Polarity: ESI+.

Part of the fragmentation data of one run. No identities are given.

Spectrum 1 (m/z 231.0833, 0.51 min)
add_peak(97.0269, 3)
add_peak(114.0358, 7)
add_peak(117.0548, 5)
add_peak(127.1111, 3)
add_peak(140.9836, 3)
add_peak(143.0699, 5)
add_peak(168.0389, 6)
add_peak(168.1569, 5)
add_peak(171.0639, 4)
add_peak(178.9025, 6)
add_peak(183.0794, 7)
add_peak(184.9720, 6)
add_peak(185.0309, 4)
add_peak(197.0385, 8)
add_peak(207.0466, 3)
add_peak(215.0859, 4)
add_peak(228.9853, 5)
add_peak(231.0824, 100)

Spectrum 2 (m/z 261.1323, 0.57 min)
add_peak(99.0062, 5)
add_peak(115.0210, 9)
add_peak(115.0730, 7)
add_peak(132.0652, 6)
add_peak(137.0900, 6)
add_peak(165.0188, 11)
add_peak(170.0130, 5)
add_peak(173.9530, 7)
add_peak(183.0986, 5)
add_peak(196.0195, 10)
add_peak(196.0988, 6)
add_peak(197.0478, 5)
add_peak(209.1184, 7)
add_peak(215.0197, 6)
add_peak(216.1200, 7)
add_peak(217.1233, 5)
add_peak(227.1642, 12)
add_peak(229.1220, 6)
add_peak(259.1147, 5)
add_peak(261.1314, 100)

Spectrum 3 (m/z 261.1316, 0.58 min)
add_peak(81.0691, 9)
add_peak(87.0470, 6)
add_peak(88.0791, 4)
add_peak(113.0584, 4)
add_peak(123.0432, 4)
add_peak(123.0689, 4)
add_peak(127.0338, 4)
add_peak(129.0485, 5)
add_peak(136.9204, 4)
add_peak(141.0907, 6)
add_peak(146.9905, 4)
add_peak(162.1010, 6)
add_peak(163.0889, 5)
add_peak(168.9889, 4)
add_peak(173.0212, 4)
add_peak(176.9898, 4)
add_peak(177.9438, 5)
add_peak(182.0758, 4)
add_peak(184.0711, 8)
add_peak(192.9789, 4)
add_peak(195.9613, 6)
add_peak(197.0509, 4)
add_peak(209.1157, 6)
add_peak(215.0599, 5)
add_peak(218.1071, 8)
add_peak(219.0459, 5)
add_peak(237.0388, 6)
add_peak(242.0957, 4)
add_peak(244.1507, 6)
add_peak(245.1380, 5)
add_peak(251.0797, 4)
add_peak(252.0429, 4)
add_peak(256.0591, 6)
add_peak(261.1292, 100)

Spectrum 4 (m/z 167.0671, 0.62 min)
add_peak(78.0472, 10)
add_peak(84.9583, 13)
add_peak(107.0496, 6)
add_peak(107.0853, 5)
add_peak(108.0552, 5)
add_peak(119.0396, 7)
add_peak(120.0795, 16)
add_peak(123.0465, 9)
add_peak(125.0932, 6)
add_peak(125.9816, 7)
add_peak(134.9899, 7)
add_peak(135.0466, 5)
add_peak(143.9969, 6)
add_peak(148.0711, 5)
add_peak(148.9940, 6)
add_peak(150.0528, 5)
add_peak(150.0779, 9)
add_peak(151.0407, 12)
add_peak(151.0700, 9)
add_peak(154.9350, 6)
add_peak(167.0687, 100)

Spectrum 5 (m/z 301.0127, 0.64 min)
add_peak(102.0945, 9)
add_peak(137.0729, 5)
add_peak(157.0856, 4)
add_peak(184.0773, 9)
add_peak(185.0802, 27)
add_peak(186.0893, 54)
add_peak(187.0116, 5)
add_peak(187.0844, 13)
add_peak(204.0315, 15)
add_peak(206.0253, 5)
add_peak(209.0316, 6)
add_peak(219.0385, 4)
add_peak(220.0501, 5)
add_peak(221.0576, 100)
add_peak(222.0605, 19)
add_peak(223.0505, 11)
add_peak(243.0421, 4)

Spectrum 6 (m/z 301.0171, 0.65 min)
add_peak(133.0678, 4)
add_peak(157.0886, 4)
add_peak(185.0806, 23)
add_peak(186.0896, 36)
add_peak(187.0906, 6)
add_peak(191.0705, 4)
add_peak(204.0310, 15)
add_peak(207.0666, 5)
add_peak(216.7558, 4)
add_peak(221.0571, 100)
add_peak(222.0576, 25)
add_peak(223.0558, 18)
add_peak(267.1467, 5)
add_peak(281.0743, 5)
add_peak(299.1107, 7)
add_peak(299.1505, 7)
add_peak(301.0148, 32)

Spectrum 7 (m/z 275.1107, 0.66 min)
add_peak(82.0766, 5)
add_peak(93.0754, 7)
add_peak(115.0759, 5)
add_peak(123.0448, 5)
add_peak(140.0391, 4)
add_peak(142.0854, 9)
add_peak(164.0240, 7)
add_peak(171.0662, 5)
add_peak(186.0862, 6)
add_peak(189.0650, 5)
add_peak(195.0962, 6)
add_peak(213.1591, 5)
add_peak(217.0693, 4)
add_peak(217.1018, 6)
add_peak(218.1033, 8)
add_peak(230.0788, 7)
add_peak(232.0070, 5)
add_peak(241.0649, 4)
add_peak(248.0119, 7)
add_peak(259.1101, 11)
add_peak(275.1094, 100)

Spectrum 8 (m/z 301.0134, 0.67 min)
add_peak(157.0835, 5)
add_peak(159.0780, 7)
add_peak(184.0745, 5)
add_peak(185.0840, 22)
add_peak(186.0897, 43)
add_peak(187.0921, 6)
add_peak(204.0342, 5)
add_peak(205.0344, 5)
add_peak(219.0427, 5)
add_peak(221.0589, 100)
add_peak(222.0553, 13)
add_peak(223.0566, 24)
add_peak(225.0782, 4)
add_peak(301.0158, 13)

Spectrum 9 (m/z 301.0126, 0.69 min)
add_peak(105.0284, 4)
add_peak(170.0690, 5)
add_peak(185.0821, 14)
add_peak(186.0887, 28)
add_peak(202.0930, 4)
add_peak(204.0318, 13)
add_peak(205.0358, 4)
add_peak(219.0395, 6)
add_peak(221.0575, 100)
add_peak(222.0689, 15)
add_peak(223.0538, 9)
add_peak(223.1099, 5)
add_peak(235.1200, 5)
add_peak(258.2232, 4)
add_peak(267.1318, 5)
add_peak(283.0796, 6)

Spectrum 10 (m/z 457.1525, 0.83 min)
add_peak(125.0934, 6)
add_peak(128.0440, 9)
add_peak(143.1065, 9)
add_peak(157.0797, 7)
add_peak(181.0546, 9)
add_peak(197.0802, 9)
add_peak(211.0637, 14)
add_peak(214.9182, 8)
add_peak(217.0725, 8)
add_peak(222.0352, 8)
add_peak(224.9497, 8)
add_peak(227.0822, 6)
add_peak(230.9917, 10)
add_peak(238.0804, 8)
add_peak(245.0645, 8)
add_peak(272.9520, 10)
add_peak(273.1108, 11)
add_peak(279.0320, 14)
add_peak(280.0290, 7)
add_peak(283.0584, 7)
add_peak(285.0827, 11)
add_peak(295.1100, 9)
add_peak(297.0383, 100)
add_peak(297.1267, 6)
add_peak(297.1888, 10)
add_peak(309.2153, 9)
add_peak(311.1233, 10)
add_peak(314.0818, 7)
add_peak(315.0557, 29)
add_peak(316.0457, 18)
add_peak(353.1254, 10)
add_peak(356.0985, 9)
add_peak(363.1122, 8)
add_peak(397.9362, 10)
add_peak(439.8398, 8)
add_peak(443.1534, 7)

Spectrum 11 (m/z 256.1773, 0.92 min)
add_peak(89.0574, 35)
add_peak(125.0671, 6)
add_peak(133.0847, 21)
add_peak(177.1119, 22)
add_peak(180.0919, 4)
add_peak(189.0230, 5)
add_peak(195.1250, 12)
add_peak(197.1013, 5)
add_peak(233.0091, 5)
add_peak(239.1007, 5)
add_peak(239.1487, 100)
add_peak(240.1224, 6)
add_peak(240.1511, 22)

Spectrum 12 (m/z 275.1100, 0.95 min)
add_peak(137.0993, 4)
add_peak(141.0908, 6)
add_peak(153.0312, 5)
add_peak(159.0806, 4)
add_peak(178.0756, 4)
add_peak(181.0588, 4)
add_peak(187.0684, 4)
add_peak(199.0685, 5)
add_peak(202.0997, 3)
add_peak(205.0591, 5)
add_peak(213.1147, 4)
add_peak(229.0593, 4)
add_peak(239.1581, 3)
add_peak(247.0132, 6)
add_peak(256.0509, 4)
add_peak(258.0022, 4)
add_peak(258.1667, 4)
add_peak(259.1100, 5)
add_peak(275.1104, 100)

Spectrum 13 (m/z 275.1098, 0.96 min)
add_peak(91.0575, 6)
add_peak(101.0589, 5)
add_peak(109.0420, 8)
add_peak(110.0133, 5)
add_peak(143.0750, 4)
add_peak(153.0413, 7)
add_peak(153.1080, 4)
add_peak(159.0714, 6)
add_peak(169.0770, 5)
add_peak(179.0736, 5)
add_peak(191.0703, 8)
add_peak(193.0916, 5)
add_peak(195.1044, 6)
add_peak(203.0892, 4)
add_peak(211.0388, 8)
add_peak(215.0608, 6)
add_peak(216.9738, 6)
add_peak(228.9745, 4)
add_peak(231.0851, 4)
add_peak(234.9519, 4)
add_peak(250.9055, 5)
add_peak(257.0995, 6)
add_peak(261.0959, 6)
add_peak(275.1114, 100)

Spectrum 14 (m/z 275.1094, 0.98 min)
add_peak(125.0863, 8)
add_peak(136.9335, 4)
add_peak(143.0604, 5)
add_peak(155.0298, 8)
add_peak(158.9625, 5)
add_peak(159.0813, 5)
add_peak(167.1027, 6)
add_peak(174.0031, 4)
add_peak(200.0913, 6)
add_peak(217.1028, 11)
add_peak(222.1234, 4)
add_peak(229.0369, 5)
add_peak(256.1125, 6)
add_peak(259.1190, 4)
add_peak(275.1112, 100)

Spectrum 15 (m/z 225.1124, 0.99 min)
add_peak(101.0943, 6)
add_peak(111.0371, 9)
add_peak(114.9547, 8)
add_peak(115.9647, 6)
add_peak(125.0532, 6)
add_peak(126.0435, 8)
add_peak(127.0734, 5)
add_peak(139.0813, 7)
add_peak(151.0767, 6)
add_peak(169.0787, 6)
add_peak(170.0517, 6)
add_peak(180.0912, 7)
add_peak(181.0873, 8)
add_peak(189.0440, 6)
add_peak(189.0764, 8)
add_peak(192.0493, 9)
add_peak(195.0648, 6)
add_peak(201.0044, 8)
add_peak(208.9519, 8)
add_peak(209.1656, 10)
add_peak(225.1093, 100)

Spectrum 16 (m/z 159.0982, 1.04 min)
add_peak(81.0685, 7)
add_peak(95.0827, 6)
add_peak(97.0637, 31)
add_peak(106.9922, 6)
add_peak(116.9729, 7)
add_peak(123.0797, 12)
add_peak(141.0901, 100)
add_peak(142.0887, 5)

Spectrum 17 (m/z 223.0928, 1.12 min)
add_peak(106.0712, 3)
add_peak(107.0429, 4)
add_peak(116.0381, 5)
add_peak(116.0710, 5)
add_peak(121.1022, 5)
add_peak(123.1166, 5)
add_peak(125.0552, 3)
add_peak(129.9886, 5)
add_peak(139.0703, 4)
add_peak(144.0653, 6)
add_peak(165.0413, 3)
add_peak(176.0689, 6)
add_peak(178.0709, 4)
add_peak(179.0852, 6)
add_peak(186.0700, 5)
add_peak(186.1259, 3)
add_peak(190.0179, 4)
add_peak(201.0420, 5)
add_peak(202.0017, 4)
add_peak(204.0324, 4)
add_peak(209.9852, 4)
add_peak(221.0835, 4)
add_peak(223.0958, 100)

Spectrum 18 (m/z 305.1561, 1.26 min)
add_peak(87.0439, 5)
add_peak(99.0446, 6)
add_peak(107.0698, 10)
add_peak(117.0665, 10)
add_peak(122.0437, 12)
add_peak(131.0748, 9)
add_peak(133.0520, 6)
add_peak(137.0520, 8)
add_peak(140.9783, 6)
add_peak(152.0431, 9)
add_peak(167.0478, 10)
add_peak(171.0317, 6)
add_peak(192.0419, 8)
add_peak(201.0426, 7)
add_peak(221.0476, 6)
add_peak(223.1685, 6)
add_peak(228.0618, 6)
add_peak(242.9899, 8)
add_peak(243.0797, 6)
add_peak(244.0299, 7)
add_peak(250.0204, 12)
add_peak(263.0599, 6)
add_peak(285.3016, 11)
add_peak(303.1376, 7)
add_peak(305.1559, 100)

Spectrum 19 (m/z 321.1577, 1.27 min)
add_peak(85.0155, 14)
add_peak(123.0779, 14)
add_peak(139.0367, 14)
add_peak(159.0484, 12)
add_peak(170.0696, 20)
add_peak(172.1301, 11)
add_peak(183.0302, 10)
add_peak(190.1297, 15)
add_peak(207.0416, 18)
add_peak(218.0763, 11)
add_peak(239.0856, 22)
add_peak(241.0796, 10)
add_peak(261.1393, 11)
add_peak(269.1308, 12)
add_peak(275.1042, 20)
add_peak(280.0488, 15)
add_peak(287.1683, 15)
add_peak(303.1486, 86)
add_peak(304.1454, 23)
add_peak(319.0896, 10)
add_peak(319.1341, 100)

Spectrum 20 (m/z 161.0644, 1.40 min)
add_peak(100.9921, 4)
add_peak(107.0847, 4)
add_peak(119.0844, 5)
add_peak(120.0347, 4)
add_peak(126.0430, 12)
add_peak(136.9922, 4)
add_peak(138.0428, 6)
add_peak(139.0483, 13)
add_peak(141.1490, 7)
add_peak(143.9935, 4)
add_peak(161.0643, 100)

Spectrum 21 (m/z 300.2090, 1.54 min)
add_peak(89.0583, 21)
add_peak(133.0860, 30)
add_peak(137.0602, 9)
add_peak(141.0026, 5)
add_peak(177.1111, 15)
add_peak(178.1159, 5)
add_peak(179.1106, 5)
add_peak(195.1252, 8)
add_peak(239.1425, 7)
add_peak(242.1373, 5)
add_peak(283.1754, 100)
add_peak(283.2227, 4)
add_peak(284.1770, 19)

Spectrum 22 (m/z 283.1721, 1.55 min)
add_peak(89.0591, 100)
add_peak(90.0632, 7)
add_peak(113.0544, 13)
add_peak(121.0594, 8)
add_peak(133.0851, 88)
add_peak(134.0651, 5)
add_peak(141.1207, 8)
add_peak(146.0280, 5)
add_peak(149.0611, 8)
add_peak(151.0380, 8)
add_peak(169.0574, 8)
add_peak(173.0099, 7)
add_peak(175.0802, 9)
add_peak(177.1109, 32)
add_peak(178.1123, 6)
add_peak(195.1160, 12)
add_peak(197.0063, 5)
add_peak(208.0342, 8)
add_peak(211.0911, 9)
add_peak(223.0783, 8)
add_peak(225.1150, 6)
add_peak(227.1318, 6)
add_peak(238.0637, 6)
add_peak(239.1449, 10)
add_peak(241.0402, 16)
add_peak(247.1100, 6)
add_peak(265.1419, 10)
add_peak(267.0872, 7)
add_peak(267.1178, 11)
add_peak(267.1427, 7)
add_peak(279.0254, 7)
add_peak(283.1723, 59)

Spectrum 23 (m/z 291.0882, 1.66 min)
add_peak(123.0444, 53)
add_peak(139.0381, 100)
add_peak(140.0415, 8)
add_peak(147.0434, 14)
add_peak(161.0566, 8)
add_peak(165.0549, 15)
add_peak(179.0686, 8)
add_peak(206.0920, 4)
add_peak(207.0643, 20)
add_peak(289.1310, 5)
add_peak(291.0860, 29)

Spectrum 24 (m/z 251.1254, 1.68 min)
add_peak(84.9538, 6)
add_peak(103.0370, 7)
add_peak(108.0795, 6)
add_peak(109.0290, 8)
add_peak(110.9716, 7)
add_peak(124.0827, 5)
add_peak(127.0532, 11)
add_peak(136.9345, 6)
add_peak(154.0465, 7)
add_peak(160.9459, 7)
add_peak(168.9862, 8)
add_peak(173.0705, 6)
add_peak(175.1080, 7)
add_peak(183.0975, 7)
add_peak(185.0648, 8)
add_peak(195.1089, 7)
add_peak(207.0121, 8)
add_peak(232.0259, 7)
add_peak(233.0850, 6)
add_peak(235.1038, 7)
add_peak(240.0539, 9)
add_peak(242.0951, 7)
add_peak(251.1229, 100)

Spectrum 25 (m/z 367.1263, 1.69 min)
add_peak(86.0445, 8)
add_peak(100.9908, 6)
add_peak(111.0326, 5)
add_peak(127.0386, 8)
add_peak(137.0570, 4)
add_peak(145.0114, 7)
add_peak(145.0275, 5)
add_peak(166.0214, 5)
add_peak(167.0602, 7)
add_peak(186.0822, 4)
add_peak(187.1322, 6)
add_peak(189.0407, 8)
add_peak(195.0631, 6)
add_peak(203.0462, 6)
add_peak(207.0467, 7)
add_peak(208.8856, 7)
add_peak(209.0889, 7)
add_peak(210.0520, 5)
add_peak(211.0828, 5)
add_peak(212.0765, 4)
add_peak(215.0600, 6)
add_peak(233.0659, 11)
add_peak(239.0706, 6)
add_peak(243.0243, 6)
add_peak(251.0877, 8)
add_peak(277.0961, 10)
add_peak(278.0994, 7)
add_peak(289.0275, 5)
add_peak(305.0594, 6)
add_peak(321.1233, 100)
add_peak(322.1320, 6)
add_peak(322.2139, 4)
add_peak(331.1151, 6)
add_peak(343.9917, 5)
add_peak(349.2008, 4)
add_peak(365.1772, 7)

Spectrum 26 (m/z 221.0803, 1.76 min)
add_peak(137.0526, 6)
add_peak(137.0905, 10)
add_peak(151.0716, 10)
add_peak(161.0724, 7)
add_peak(181.0476, 9)
add_peak(185.1136, 6)
add_peak(187.0602, 7)
add_peak(190.9488, 6)
add_peak(193.0154, 9)
add_peak(203.0477, 7)
add_peak(205.0863, 6)
add_peak(214.1174, 10)
add_peak(215.0735, 10)
add_peak(221.0773, 100)

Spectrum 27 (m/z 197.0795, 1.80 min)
add_peak(97.0637, 5)
add_peak(108.0231, 6)
add_peak(125.0292, 4)
add_peak(125.0592, 24)
add_peak(135.0486, 5)
add_peak(137.0544, 5)
add_peak(147.0477, 5)
add_peak(151.0064, 9)
add_peak(151.0389, 100)
add_peak(151.0718, 9)
add_peak(152.0412, 29)
add_peak(179.0663, 23)
add_peak(179.0979, 6)
add_peak(181.0908, 11)
add_peak(186.0985, 6)
add_peak(192.9838, 4)
add_peak(197.0802, 81)

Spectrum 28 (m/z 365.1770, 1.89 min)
add_peak(133.0165, 3)
add_peak(133.1032, 3)
add_peak(145.0354, 3)
add_peak(164.9596, 3)
add_peak(167.0672, 8)
add_peak(173.0611, 3)
add_peak(181.0433, 3)
add_peak(195.0644, 3)
add_peak(206.0985, 4)
add_peak(209.0842, 4)
add_peak(213.0933, 3)
add_peak(215.0700, 3)
add_peak(218.0672, 3)
add_peak(219.0620, 6)
add_peak(219.1072, 3)
add_peak(221.1162, 3)
add_peak(227.0666, 5)
add_peak(227.0937, 5)
add_peak(229.1542, 5)
add_peak(233.0649, 4)
add_peak(249.1099, 6)
add_peak(251.0693, 3)
add_peak(255.0675, 6)
add_peak(259.0750, 4)
add_peak(283.1063, 3)
add_peak(288.0302, 3)
add_peak(290.0984, 3)
add_peak(299.0210, 3)
add_peak(320.0900, 3)
add_peak(321.1176, 3)
add_peak(333.1562, 3)
add_peak(337.1038, 3)
add_peak(347.1653, 26)
add_peak(348.1727, 8)
add_peak(363.1617, 18)
add_peak(365.1777, 100)

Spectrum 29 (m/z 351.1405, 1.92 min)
add_peak(125.0527, 5)
add_peak(126.0631, 4)
add_peak(147.1043, 5)
add_peak(167.0775, 6)
add_peak(168.0626, 5)
add_peak(173.0123, 4)
add_peak(179.0713, 6)
add_peak(185.0846, 5)
add_peak(186.0880, 7)
add_peak(193.1210, 4)
add_peak(199.0709, 4)
add_peak(207.0569, 8)
add_peak(219.0754, 7)
add_peak(243.0517, 5)
add_peak(246.9192, 4)
add_peak(267.0105, 4)
add_peak(271.0789, 5)
add_peak(274.0978, 4)
add_peak(277.1004, 4)
add_peak(283.1584, 5)
add_peak(285.1181, 5)
add_peak(293.0885, 5)
add_peak(298.0677, 6)
add_peak(308.0735, 4)
add_peak(333.1716, 5)
add_peak(333.2985, 5)
add_peak(336.1382, 5)
add_peak(349.1776, 100)
add_peak(349.2280, 10)
add_peak(351.1353, 45)

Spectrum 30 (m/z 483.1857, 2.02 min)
add_peak(97.0238, 5)
add_peak(115.0406, 5)
add_peak(138.0656, 6)
add_peak(154.0591, 8)
add_peak(167.0695, 14)
add_peak(178.0609, 6)
add_peak(185.0275, 6)
add_peak(185.0852, 7)
add_peak(195.0619, 7)
add_peak(196.1091, 6)
add_peak(197.0785, 8)
add_peak(219.0578, 7)
add_peak(221.0748, 8)
add_peak(227.0887, 14)
add_peak(228.0848, 5)
add_peak(241.1198, 11)
add_peak(251.1252, 11)
add_peak(252.1347, 7)
add_peak(263.0660, 6)
add_peak(263.1399, 5)
add_peak(267.1183, 6)
add_peak(271.0335, 7)
add_peak(282.0992, 8)
add_peak(295.1342, 6)
add_peak(299.1207, 7)
add_peak(299.1436, 6)
add_peak(305.1153, 5)
add_peak(309.1399, 6)
add_peak(368.1503, 5)
add_peak(390.0863, 6)
add_peak(425.1646, 7)
add_peak(437.1478, 5)
add_peak(449.0523, 6)
add_peak(481.1792, 7)
add_peak(481.2228, 14)
add_peak(483.1831, 100)
